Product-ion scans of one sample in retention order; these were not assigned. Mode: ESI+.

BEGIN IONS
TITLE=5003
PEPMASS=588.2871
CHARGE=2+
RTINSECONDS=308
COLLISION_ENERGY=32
110.071 100
588.282 92
86.097 48
201.124 47
84.044 46
129.103 46
84.081 41
101.071 26
130.051 21
147.077 19
END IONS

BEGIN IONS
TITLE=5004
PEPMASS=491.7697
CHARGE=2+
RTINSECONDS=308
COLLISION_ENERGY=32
116.071 100
129.102 45
491.770 40
84.081 21
867.469 19
70.065 18
420.240 16
86.096 12
240.134 11
434.238 11
END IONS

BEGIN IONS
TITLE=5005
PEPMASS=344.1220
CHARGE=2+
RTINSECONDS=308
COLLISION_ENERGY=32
130.065 100
110.071 89
88.039 88
188.071 59
159.092 58
321.120 53
253.093 48
305.599 25
312.114 21
282.596 21
END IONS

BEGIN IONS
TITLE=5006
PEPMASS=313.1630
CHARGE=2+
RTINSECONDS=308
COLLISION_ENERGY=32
136.076 100
129.102 96
182.081 70
299.062 63
70.029 46
165.055 44
84.081 35
86.097 34
269.113 26
510.290 21
END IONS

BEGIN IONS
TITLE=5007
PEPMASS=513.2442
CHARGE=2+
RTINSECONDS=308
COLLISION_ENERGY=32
513.243 100
130.050 34
204.098 33
147.077 32
110.072 30
187.072 23
84.045 23
207.124 20
170.045 19
504.235 17
END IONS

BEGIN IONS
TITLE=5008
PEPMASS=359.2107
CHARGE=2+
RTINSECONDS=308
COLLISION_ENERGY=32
84.045 100
129.103 84
86.096 82
72.081 68
74.060 66
147.076 65
84.081 52
203.103 38
307.691 38
120.081 38
END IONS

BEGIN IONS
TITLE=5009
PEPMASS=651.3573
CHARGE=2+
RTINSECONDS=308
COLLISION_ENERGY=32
185.165 100
110.072 62
755.602 51
129.102 49
755.347 42
101.071 38
147.077 31
136.076 30
755.858 29
130.050 28
END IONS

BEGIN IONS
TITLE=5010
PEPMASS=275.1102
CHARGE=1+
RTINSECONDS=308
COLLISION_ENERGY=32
275.110 100
217.105 5
END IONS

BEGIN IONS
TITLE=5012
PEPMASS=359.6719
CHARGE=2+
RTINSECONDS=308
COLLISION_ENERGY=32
84.045 100
86.097 96
147.077 92
129.103 90
84.081 81
72.081 66
74.061 58
203.105 36
76.040 34
101.072 30
END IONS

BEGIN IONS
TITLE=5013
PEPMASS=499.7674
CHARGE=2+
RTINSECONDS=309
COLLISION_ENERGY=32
86.097 100
643.280 51
110.072 45
84.081 27
628.306 23
129.102 22
225.098 21
84.044 18
756.364 15
644.283 15
END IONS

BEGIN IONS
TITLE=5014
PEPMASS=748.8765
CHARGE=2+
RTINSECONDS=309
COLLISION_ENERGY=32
748.878 100
110.071 21
643.282 10
129.102 6
740.362 6
956.469 4
739.877 4
869.441 3
611.795 3
675.835 3
END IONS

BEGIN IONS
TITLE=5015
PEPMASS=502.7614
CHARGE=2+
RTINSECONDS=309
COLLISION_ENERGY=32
502.761 100
110.071 41
86.097 41
116.071 37
129.102 30
70.065 19
84.081 16
147.076 15
445.230 14
431.231 12
END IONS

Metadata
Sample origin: Homo sapiens
Mass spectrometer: Thermo Q Exactive HF-X Orbitrap
Sample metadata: clinical group: low semen quality; material: seminal plasma; birth outcome: Live birth; seminal quality: LSQ; chromatography: Reversed phase; Acquity UPLC HSS T3 C18 (100 x 2.1mm, 1.8um)
Study: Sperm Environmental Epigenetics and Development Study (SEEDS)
